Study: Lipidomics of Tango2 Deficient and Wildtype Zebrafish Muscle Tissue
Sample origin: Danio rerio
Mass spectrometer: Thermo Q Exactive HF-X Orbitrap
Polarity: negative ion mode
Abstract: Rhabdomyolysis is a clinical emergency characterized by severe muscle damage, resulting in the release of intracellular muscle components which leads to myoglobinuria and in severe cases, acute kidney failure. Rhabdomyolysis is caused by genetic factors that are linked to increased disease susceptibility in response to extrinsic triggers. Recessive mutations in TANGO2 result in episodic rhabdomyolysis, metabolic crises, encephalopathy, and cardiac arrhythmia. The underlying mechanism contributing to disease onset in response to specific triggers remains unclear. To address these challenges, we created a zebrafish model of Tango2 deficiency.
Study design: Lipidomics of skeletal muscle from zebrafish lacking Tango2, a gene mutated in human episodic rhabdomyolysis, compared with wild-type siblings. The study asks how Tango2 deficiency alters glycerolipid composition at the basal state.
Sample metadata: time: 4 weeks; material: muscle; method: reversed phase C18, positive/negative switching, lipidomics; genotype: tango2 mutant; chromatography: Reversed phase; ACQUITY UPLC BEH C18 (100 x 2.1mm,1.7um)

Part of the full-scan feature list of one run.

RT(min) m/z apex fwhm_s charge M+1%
15.03 248.922 2.6e5 23 - -
15.03 425.022 2.3e5 13 - -
15.05 206.973 2.5e5 17 - -
15.05 336.991 2.1e5 20 - -
15.05 511.038 2.1e5 57 - -
15.05 461.023 2.0e5 12 - -
15.08 863.546 1.3e6 39 - -
15.08 969.995 1.3e6 8 1 78
15.08 862.542 3.8e5 24 - -
15.08 1439.996 3.1e5 13 - -
15.08 1496.970 2.6e5 11 - -
15.08 1506.034 2.3e5 11 - -
15.08 284.997 2.1e5 20 - -
15.10 717.751 7.7e5 36 1 62
15.12 790.542 1.2e6 8 1 57
15.12 804.578 1.2e6 8 1 55
15.12 744.557 8.8e5 8 1 56
15.12 850.565 7.5e5 9 - -
15.12 766.543 6.4e5 7 - -
15.12 802.565 6.2e5 7 - -
15.12 764.523 6.1e5 8 - -
15.12 826.561 5.9e5 7 - -
15.12 762.509 5.8e5 12 - -
15.12 742.539 4.9e5 4 - -
15.12 1445.951 3.2e5 9 - -
15.12 910.143 3.0e5 20 - -
15.12 283.000 2.3e5 33 - -
15.16 1456.019 5.5e5 61 1 44
15.16 301.675 4.6e5 16 - -
15.16 358.994 2.5e5 31 - -
15.16 324.990 2.3e5 13 - -
15.16 353.003 2.0e5 32 - -
15.16 428.997 1.9e5 15 - -
15.19 862.622 1.3e6 21 1 46
15.19 539.788 1.1e6 232 - -
15.19 387.024 3.6e5 115 - -
15.19 554.841 2.1e5 12 - -
15.19 200.805 1.6e5 15 - -
15.19 432.018 1.6e5 12 - -
15.21 1429.003 5.3e5 56 - -
15.21 532.800 3.4e5 62 - -
15.21 405.016 3.0e5 199 - -
15.21 473.283 2.6e5 15 - -
15.21 278.987 2.0e5 12 - -
15.21 275.824 1.4e5 23 - -
15.23 201.835 2.8e5 28 - -
15.23 906.189 2.5e5 19 - -
15.23 1865.944 2.5e5 15 - -
15.23 397.227 2.3e5 40 - -
15.23 469.029 1.6e5 15 - -
15.25 297.869 7.9e5 70 - -
15.25 263.889 4.8e5 17 - -
15.25 701.514 3.2e5 39 - -
15.25 222.830 3.1e5 36 - -
15.25 380.997 2.2e5 15 - -
15.25 425.022 1.8e5 13 - -
15.28 863.527 1.5e6 27 - -
15.28 862.528 4.0e5 72 - -
15.28 361.009 3.1e5 83 - -
15.28 323.811 2.6e5 24 - -
15.28 291.006 2.1e5 19 - -
15.28 250.994 1.9e5 9 - -
15.28 206.973 1.7e5 8 - -
15.30 261.775 3.8e5 17 - -
15.30 732.770 3.5e5 17 - -
15.30 455.013 2.5e5 23 - -
15.30 343.000 2.2e5 12 - -
15.30 248.922 1.7e5 7 - -
15.30 381.015 1.5e5 13 - -
15.32 240.989 1.6e5 9 - -
15.34 862.633 9.3e5 15 - -
15.34 1430.010 4.7e5 59 - -
15.34 1042.057 4.2e5 9 1 65
15.34 1445.947 2.7e5 8 - -
15.34 878.079 2.6e5 11 - -
15.34 339.007 2.0e5 20 - -
15.34 505.011 2.0e5 17 - -
15.34 204.989 2.0e5 32 - -
15.34 247.000 1.9e5 20 - -
15.37 1403.999 4.2e5 63 - -
15.37 235.926 3.5e5 17 - -
15.37 823.075 3.5e5 44 - -
15.37 326.988 1.9e5 11 - -
15.39 745.783 9.2e5 20 1 51
15.39 731.767 4.6e5 24 - -
15.39 273.827 2.5e5 15 - -
15.39 203.799 2.0e5 24 - -
15.39 501.036 1.9e5 12 - -
15.39 228.989 1.8e5 25 - -
15.39 457.029 1.7e5 12 - -
15.41 218.904 4.4e5 12 - -
15.41 549.846 3.5e5 123 - -
15.41 209.834 2.7e5 37 - -
15.43 1012.045 1.2e6 7 1 75
15.43 862.591 1.0e6 9 1 43
15.43 1457.031 3.5e5 29 - -
15.43 850.565 3.3e5 40 - -
15.43 320.996 2.7e5 138 - -
15.43 766.543 2.6e5 11 - -
15.45 759.798 6.7e5 35 1 75
15.45 218.894 5.4e5 27 - -
15.45 465.787 3.4e5 38 - -
15.45 1405.005 3.1e5 32 - -
15.45 477.016 2.0e5 7 - -
15.45 226.971 1.7e5 13 - -
15.48 390.870 2.7e5 25 - -
15.48 337.205 2.0e5 15 - -
15.50 200.805 2.0e5 16 - -
15.52 736.587 2.5e5 16 - -
15.52 341.109 1.9e5 21 - -
15.52 461.793 1.8e5 23 - -
15.52 304.984 1.3e5 9 - -
15.54 863.618 5.1e5 13 - -
15.54 1431.015 2.9e5 27 - -
15.54 491.049 2.9e5 67 - -
15.54 673.484 2.4e5 17 - -
15.54 423.007 2.1e5 29 - -
15.54 297.243 1.8e5 7 - -
15.54 317.002 1.7e5 13 - -
15.57 415.017 2.9e5 105 - -
15.57 680.028 2.6e5 15 - -
15.57 296.997 2.0e5 12 - -
15.57 322.993 1.7e5 13 - -
15.59 451.018 3.9e5 136 - -
15.59 867.085 2.6e5 12 - -
15.59 609.559 1.5e5 9 - -
15.61 218.899 6.2e5 11 - -
15.61 919.168 2.7e5 13 - -
15.61 519.026 1.9e5 11 - -
15.63 864.549 3.7e5 13 - -
15.63 1666.962 2.6e5 24 - -
15.63 969.995 2.6e5 13 - -
15.63 292.984 1.5e5 11 - -
15.65 862.611 1.4e6 9 - -
15.65 861.055 3.8e5 31 - -
15.65 248.922 2.5e5 7 - -
15.65 455.013 2.1e5 19 - -
15.65 373.010 2.1e5 12 - -
15.68 921.172 2.9e5 17 - -
15.68 610.206 2.2e5 12 - -
15.68 240.990 1.9e5 19 - -
15.68 473.004 1.8e5 8 - -
15.70 531.799 6.1e5 176 - -
15.70 301.687 4.8e5 16 - -
15.70 1084.104 4.3e5 8 - -
15.70 773.815 3.4e5 29 - -
15.70 421.028 2.1e5 7 - -
15.70 421.011 2.0e5 11 - -
15.72 323.012 2.4e5 31 - -
15.72 612.040 2.3e5 9 - -
15.72 425.022 1.9e5 15 - -
15.72 499.020 1.7e5 9 - -
15.74 218.903 5.9e5 23 - -
15.74 437.022 1.7e5 23 - -
15.77 864.517 3.6e5 11 - -
15.77 439.020 1.9e5 9 - -
15.77 461.793 1.7e5 11 - -
15.77 415.001 1.5e5 5 - -
15.79 805.582 2.6e5 13 - -
15.79 353.003 2.5e5 21 - -
15.79 680.028 2.0e5 7 - -
15.79 305.002 2.0e5 11 - -
15.79 356.998 1.9e5 20 - -
15.79 379.000 1.7e5 15 - -
15.81 1054.089 8.9e5 7 1 96
15.81 774.818 3.0e5 25 - -
15.81 284.996 2.2e5 12 - -
15.81 397.227 2.0e5 9 - -
15.83 863.506 9.7e5 23 - -
15.83 862.516 2.5e5 13 - -
15.83 1466.974 2.0e5 15 - -
15.83 719.590 1.8e5 8 - -
15.83 228.969 1.7e5 13 - -
15.86 725.643 4.0e5 142 - -
15.86 248.973 2.9e5 20 - -
15.86 228.989 2.2e5 24 - -
15.86 569.024 1.9e5 13 - -
15.86 242.987 1.7e5 36 - -
15.88 787.831 6.3e5 29 1 77
15.90 218.894 4.5e5 23 - -
15.90 375.006 2.4e5 20 - -
15.90 851.106 2.3e5 11 - -
15.90 737.584 2.0e5 12 - -
15.90 413.004 1.9e5 17 - -
15.90 281.002 1.7e5 15 - -
15.92 264.990 2.6e5 137 - -
15.92 344.996 1.8e5 16 - -
15.95 862.627 1.1e6 28 1 28
15.95 796.084 4.1e5 44 - -
15.95 332.997 3.3e5 89 - -
15.95 275.824 1.7e5 23 - -
15.95 202.939 1.7e5 7 - -
15.97 837.092 3.7e5 27 - -
15.97 540.037 2.1e5 15 - -
15.97 300.991 1.9e5 44 - -
15.97 261.775 1.9e5 15 - -
15.99 801.845 6.2e5 28 1 69
15.99 218.907 2.9e5 11 - -
15.99 321.210 2.0e5 29 - -
15.99 423.007 1.8e5 16 - -
16.01 864.539 4.4e5 28 - -
16.01 511.038 3.6e5 41 - -
16.01 822.083 3.0e5 20 - -
16.01 296.997 2.3e5 19 - -
16.01 539.032 2.3e5 44 - -
16.01 789.549 2.1e5 19 - -
16.01 206.972 1.7e5 11 - -
16.03 540.789 3.2e5 71 - -
16.03 435.007 2.1e5 23 - -
16.03 254.986 2.0e5 16 - -
16.03 283.000 1.8e5 28 - -
16.03 331.000 1.6e5 11 - -
16.03 581.528 1.5e5 15 - -
16.06 397.227 1.8e5 28 - -
16.06 519.025 1.8e5 11 - -
16.08 1479.018 2.9e5 13 - -
16.08 1127.155 2.0e5 7 - -
16.08 461.793 1.6e5 11 - -
16.10 895.136 3.5e5 40 - -
16.10 793.065 3.1e5 15 - -
16.10 612.039 2.3e5 16 - -
16.10 409.010 1.4e5 13 - -
16.12 266.986 2.8e5 72 - -
16.12 465.787 2.2e5 17 - -
16.12 469.010 2.1e5 8 - -
16.15 385.009 2.1e5 20 - -
16.17 303.006 1.8e5 15 - -
16.19 305.002 2.2e5 12 - -
16.21 1096.137 7.1e5 5 1 65
16.21 228.989 2.2e5 9 - -
16.21 296.996 2.2e5 30 - -
16.21 341.109 1.9e5 29 - -
16.21 1474.986 1.9e5 8 - -
16.23 218.909 2.9e5 28 - -
16.23 390.871 2.5e5 47 - -
16.23 878.079 2.2e5 13 - -
16.26 829.878 6.4e5 21 1 64
16.26 1555.235 3.4e5 7 - -
16.26 1475.996 2.9e5 19 - -
16.26 906.189 2.6e5 11 - -
16.26 209.834 1.7e5 12 - -
16.26 428.998 1.5e5 12 - -
16.28 862.526 3.3e5 15 - -
16.28 815.863 3.2e5 32 1 72
16.28 395.011 2.5e5 48 - -
16.28 248.973 1.8e5 12 - -
16.28 379.000 1.7e5 27 - -
16.30 449.004 2.0e5 16 - -
16.30 242.176 1.7e5 13 - -
16.30 204.989 1.5e5 19 - -
16.32 747.619 2.3e5 16 - -
16.32 329.003 2.1e5 25 - -
16.35 895.136 2.5e5 12 - -
16.35 235.926 2.0e5 13 - -
16.37 843.894 5.2e5 51 - -
16.37 214.993 2.0e5 26 - -
16.37 455.013 1.8e5 16 - -
16.37 375.006 1.7e5 11 - -
16.39 871.925 4.3e5 9 1 87
16.39 719.589 2.7e5 16 - -
16.39 610.205 1.9e5 24 - -
16.39 300.991 1.8e5 9 - -
16.41 1480.021 2.2e5 8 - -
16.41 232.932 2.2e5 28 - -
16.41 321.211 2.0e5 12 - -
16.41 491.031 1.7e5 7 - -
16.44 863.597 4.5e5 12 - -
16.44 361.009 2.6e5 36 - -
16.44 921.171 2.1e5 32 - -
16.46 729.618 8.8e5 126 1 56
16.46 789.549 2.5e5 11 - -
16.46 737.584 2.2e5 18 - -
16.46 248.996 2.2e5 50 - -
16.46 1466.977 2.1e5 39 - -
16.46 396.879 1.7e5 36 - -
16.48 218.900 1.0e6 31 - -
16.48 886.942 2.7e5 8 - -
16.48 837.092 2.7e5 42 - -
16.48 385.009 2.4e5 52 - -
16.48 715.612 2.1e5 15 - -
16.48 332.113 1.8e5 9 - -
16.48 275.824 1.8e5 13 - -
16.50 680.029 3.1e5 13 - -
16.50 206.942 2.1e5 16 - -
16.50 525.764 1.6e5 8 - -
16.53 844.897 3.5e5 48 - -
16.53 862.533 3.1e5 7 - -
16.53 790.544 2.8e5 20 - -
16.53 496.103 2.6e5 49 - -
16.55 535.794 1.2e6 267 - -
16.55 266.151 3.1e5 97 - -
16.55 609.558 2.4e5 28 - -
16.55 1011.877 2.3e5 15 - -
16.55 323.012 2.2e5 27 - -
16.55 298.993 2.1e5 23 - -
16.55 511.037 1.7e5 23 - -
16.57 910.143 3.0e5 69 - -
16.57 867.085 2.2e5 13 - -
16.57 284.996 1.5e5 11 - -
16.59 322.993 2.3e5 12 - -
16.59 297.243 2.0e5 9 - -
16.61 1473.979 2.5e5 8 - -
16.61 303.006 2.3e5 23 - -
16.64 861.622 3.0e5 30 - -
16.64 612.039 2.1e5 24 - -
16.64 344.996 2.1e5 34 - -
16.64 358.994 1.8e5 5 - -
16.64 250.994 1.8e5 31 - -
16.64 397.227 1.7e5 9 - -
16.66 1138.186 4.8e5 9 - -
16.66 202.939 4.1e5 44 - -
16.66 473.283 3.6e5 59 - -
16.66 669.052 3.2e5 42 - -
16.66 551.846 1.8e5 23 - -
16.66 363.006 1.8e5 8 - -
16.68 537.793 3.7e5 119 - -
16.68 762.601 3.1e5 94 - -
16.68 321.210 2.0e5 51 - -
16.68 1478.010 2.0e5 12 - -
16.68 248.922 1.9e5 19 - -
16.68 413.004 1.6e5 11 - -
16.70 436.027 3.0e5 124 - -
16.70 248.973 2.0e5 12 - -
16.73 218.903 5.6e5 19 - -
16.73 857.911 3.7e5 22 - -
16.73 862.524 3.2e5 16 - -
16.73 381.015 1.8e5 16 - -
16.75 411.006 3.2e5 88 - -
16.75 709.647 2.4e5 15 - -
16.77 862.603 1.3e6 11 - -
16.77 1623.295 3.4e5 7 - -
16.77 465.787 2.5e5 24 - -
16.77 228.989 2.4e5 39 - -
16.77 433.010 1.4e5 9 - -
16.79 301.687 4.2e5 12 - -
16.79 851.106 3.0e5 35 - -
16.79 736.587 2.7e5 67 - -
16.79 203.941 2.3e5 54 - -
16.79 809.099 2.1e5 15 - -
16.79 599.049 1.9e5 10 - -
16.82 871.925 5.4e5 27 - -
16.82 209.834 2.5e5 38 - -
16.82 339.007 1.9e5 7 - -
16.82 322.993 1.7e5 15 - -
16.84 293.180 8.4e5 143 - -
16.84 301.863 3.2e5 167 - -
16.84 719.589 2.6e5 25 - -
16.84 365.003 2.1e5 10 - -
16.84 305.002 1.9e5 27 - -
16.86 913.973 3.9e5 10 - -
16.89 311.168 5.3e5 237 - -
16.89 492.109 5.0e5 81 - -
16.89 223.839 2.2e5 12 - -
16.89 610.206 2.1e5 24 - -
16.89 379.000 2.1e5 35 - -
16.89 373.010 2.0e5 27 - -
16.89 446.103 1.6e5 16 - -
16.89 435.008 1.6e5 14 - -
16.89 218.888 1.5e5 12 - -
16.91 242.987 1.9e5 16 - -
16.93 863.543 1.2e6 12 1 30
16.93 301.690 2.4e5 14 - -
16.93 1082.158 2.3e5 8 - -
16.93 228.969 1.7e5 12 - -
16.93 1029.881 1.7e5 14 - -
16.95 339.200 4.7e5 93 - -
16.95 872.928 3.6e5 31 - -
16.95 927.989 3.0e5 25 - -
16.95 532.799 3.0e5 38 - -
16.95 1466.976 2.3e5 8 - -
16.95 226.971 2.1e5 23 - -
16.95 1475.993 2.0e5 12 - -
16.95 790.544 2.0e5 5 - -
16.95 290.987 1.8e5 10 - -
16.95 297.243 1.7e5 8 - -
16.95 226.923 1.6e5 8 - -
16.98 862.543 3.0e5 10 - -
16.98 878.080 2.4e5 22 - -
16.98 283.000 2.0e5 8 - -
16.98 323.811 1.7e5 14 - -
17.00 885.941 4.5e5 45 1 78
17.00 215.868 2.4e5 45 - -
17.00 491.048 1.9e5 12 - -
17.02 325.184 6.1e5 180 - -
17.02 395.010 1.9e5 7 - -
17.02 341.109 1.7e5 10 - -
17.02 298.993 1.3e5 12 - -
17.04 1028.871 4.0e5 35 - -
17.04 273.827 1.9e5 25 - -
17.04 541.029 1.9e5 7 - -
17.04 461.793 1.6e5 26 - -
17.04 244.984 1.5e5 14 - -
17.07 265.149 2.1e6 187 - -
17.07 218.898 5.2e5 24 - -
17.07 1566.972 3.3e5 41 - -
17.09 864.514 3.7e5 25 - -
17.09 300.991 1.8e5 21 - -
17.11 861.602 3.4e5 37 - -
17.11 1181.235 3.1e5 8 - -
17.11 353.200 2.9e5 153 - -
